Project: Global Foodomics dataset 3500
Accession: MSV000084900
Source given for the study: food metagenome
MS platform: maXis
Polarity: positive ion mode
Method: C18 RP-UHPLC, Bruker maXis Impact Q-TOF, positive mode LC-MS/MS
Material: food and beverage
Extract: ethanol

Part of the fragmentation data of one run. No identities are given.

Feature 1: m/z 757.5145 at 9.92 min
strong (>30%): 757.5137
medium (5-30%): 184.0711
weak (<5%): 117.0902 755.4517

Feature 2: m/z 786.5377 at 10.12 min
strong (>30%): 786.5359
medium (5-30%): 184.0734
weak (<5%): 117.0916 186.1242 331.2057 389.2488 447.2920 679.4738

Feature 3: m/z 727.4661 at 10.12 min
strong (>30%): 727.4680
medium (5-30%): 475.2902 704.4788
weak (<5%): 87.0465

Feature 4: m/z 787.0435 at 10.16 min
strong (>30%): 787.0375
medium (5-30%): 184.0715 785.5251
weak (<5%): 157.1022 447.2926 563.3759 621.4252 679.4617

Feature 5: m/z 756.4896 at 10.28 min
strong (>30%): 756.4872
medium (5-30%): 184.0726 475.2852
weak (<5%): 184.8874 417.2456 533.3314 591.3695 733.4858

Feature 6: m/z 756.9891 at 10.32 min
strong (>30%): 756.9919
medium (5-30%): 184.0751 475.2917 649.4179 650.4168 733.4984 733.9888 755.4449

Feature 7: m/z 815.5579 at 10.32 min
strong (>30%): 815.5574
weak (<5%): 117.0895 157.1038 175.1326 389.2492 563.3675 621.4295 622.4173 675.5557 676.5557 679.4592 737.5033

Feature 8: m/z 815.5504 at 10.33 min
strong (>30%): 815.5574
weak (<5%): 115.0746 186.1262 389.2467 447.2988 505.3391 563.3735 621.4144 622.4189 675.5488 679.4605 737.4922 795.5417 813.6601

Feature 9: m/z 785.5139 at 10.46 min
strong (>30%): 785.5098
medium (5-30%): 87.0441 184.0738 533.3279
weak (<5%): 203.1297 417.2470 475.2860 534.3325 591.3723 649.4116 762.5106 763.0192 765.4954

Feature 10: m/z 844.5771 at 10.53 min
strong (>30%): 844.5769
medium (5-30%): 675.5499 676.5518
weak (<5%): 99.0816 184.0686 186.1228 233.1699 273.1855 447.2881 505.3335 561.3495 563.3785 621.4139 677.4440 677.5571 679.4503 737.5068

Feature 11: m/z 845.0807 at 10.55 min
strong (>30%): 845.0794
medium (5-30%): 675.5528 676.5536 843.5656
weak (<5%): 117.0915 157.1022 157.1234 186.1238 215.1408 389.2404 447.2886 505.3277 563.3774 621.4133 677.5632 679.4615 738.4905 795.5408

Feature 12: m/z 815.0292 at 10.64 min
strong (>30%): 815.0338
medium (5-30%): 417.2480 675.5466
weak (<5%): 533.3254 649.4042 707.4579

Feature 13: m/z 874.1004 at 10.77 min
strong (>30%): 874.1008
weak (<5%): 115.0761 157.1235 175.1325 186.1234 389.2530 447.2979 505.3365 563.3755 621.4197 622.4220 679.4597 702.5703 737.4935 844.0405 872.5944

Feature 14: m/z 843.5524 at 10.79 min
strong (>30%): 843.5495
medium (5-30%): 87.0432 417.2483 675.5477
weak (<5%): 157.1224 200.1215 359.1992 475.2910 533.3171 591.3655 649.4100 676.5576 701.5622 707.4557 765.5048 821.0602 821.5562 823.5362 841.5670

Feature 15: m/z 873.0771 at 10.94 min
strong (>30%): 873.0751
weak (<5%): 200.1212 203.1274 417.2429 475.2815 476.2853 533.3445 534.3339 591.3712 649.4150 701.5580 702.5718 707.4644 765.4969 850.0729 871.0879

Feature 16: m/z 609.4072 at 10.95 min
strong (>30%): 609.4078
medium (5-30%): 505.3393
weak (<5%): 380.2357 438.2964

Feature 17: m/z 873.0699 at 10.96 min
strong (>30%): 873.0746
medium (5-30%): 200.1184 475.2879 765.5016
weak (<5%): 87.0442 258.1616 264.1787 417.2534 476.2948 533.3271 591.3709 649.4076 650.4252 701.5697 702.5645 703.5672 707.4475 766.5102 823.5410 824.5384 850.5782 870.0911 870.5956 871.1117

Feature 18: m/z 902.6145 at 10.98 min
strong (>30%): 902.6183
weak (<5%): 175.1341 186.1234 447.2847 505.3308 621.4173 679.4556 737.4911 795.5429 900.6647

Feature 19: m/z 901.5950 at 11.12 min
strong (>30%): 901.5936
medium (5-30%): 591.3711
weak (<5%): 87.0445 99.0773 117.0883 200.1204 203.1266 417.2428 475.2861 476.2930 533.3290 534.3314 649.4064 675.5535 707.4511 765.4905 823.5328 878.6026 881.5826 899.1296 899.6137

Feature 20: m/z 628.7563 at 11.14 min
strong (>30%): 628.7562
medium (5-30%): 447.2889 467.3112 563.3816
weak (<5%): 409.2622

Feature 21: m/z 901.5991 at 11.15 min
strong (>30%): 901.5932
medium (5-30%): 87.0429 475.2866 591.3629 707.4517
weak (<5%): 203.1272 341.1924 417.2401 533.3274 534.3254 649.4094 675.5422 765.4918 823.5296 899.1235 899.6105

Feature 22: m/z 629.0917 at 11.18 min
strong (>30%): 629.0894
weak (<5%): 380.2414 409.7701 438.2845 447.3021 467.3058 496.3313 563.3747 585.5466

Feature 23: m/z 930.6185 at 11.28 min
strong (>30%): 930.6157
medium (5-30%): 475.2829 591.3709 649.4227 928.6431
weak (<5%): 87.0450 117.0933 157.1231 200.1197 417.2535 476.2803 533.3318 621.4214 701.5670 707.4528 765.4911 823.5435 881.5889 882.5707 928.1275

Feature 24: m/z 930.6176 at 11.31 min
strong (>30%): 930.6167
medium (5-30%): 591.3651
weak (<5%): 87.0456 117.0903 157.1211 417.2432 475.2840 533.3370 534.3281 649.4252 707.4504 765.4884 823.5253 824.5418 882.5991 928.1224 928.6382

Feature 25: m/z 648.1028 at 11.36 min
strong (>30%): 648.1022
medium (5-30%): 525.3633 621.4288

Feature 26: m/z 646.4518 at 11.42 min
strong (>30%): 380.2475 380.7445 389.2524 447.2905 496.3293 496.8343 563.3747 621.4134 632.0881

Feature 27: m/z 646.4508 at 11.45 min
strong (>30%): 313.2002 380.2450 389.2536 438.2895 447.2843 467.3171 505.3335 533.3271 563.3760 621.4163 632.4124

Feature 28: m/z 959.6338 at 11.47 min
strong (>30%): 959.6360
medium (5-30%): 765.4992 823.5372
weak (<5%): 417.2433 447.2871 475.2887 533.3317 591.3682 621.4167 649.4065 707.4366 824.5457 957.1599 957.6259 957.6694

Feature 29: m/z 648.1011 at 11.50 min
strong (>30%): 648.1002
weak (<5%): 87.0442 117.0913 313.1985 331.2035 380.2509 389.2471 394.2473 438.2830 447.2932 467.3084 496.3287 505.3378 525.3447 533.3188 563.3637 591.3627 621.4155 632.4124 632.7565

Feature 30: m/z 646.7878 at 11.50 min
strong (>30%): 175.1346 233.1728 389.2456 409.2596 417.2510 438.2867 447.2893 467.3057 467.8044 475.2756 533.3325 621.4193 632.4208
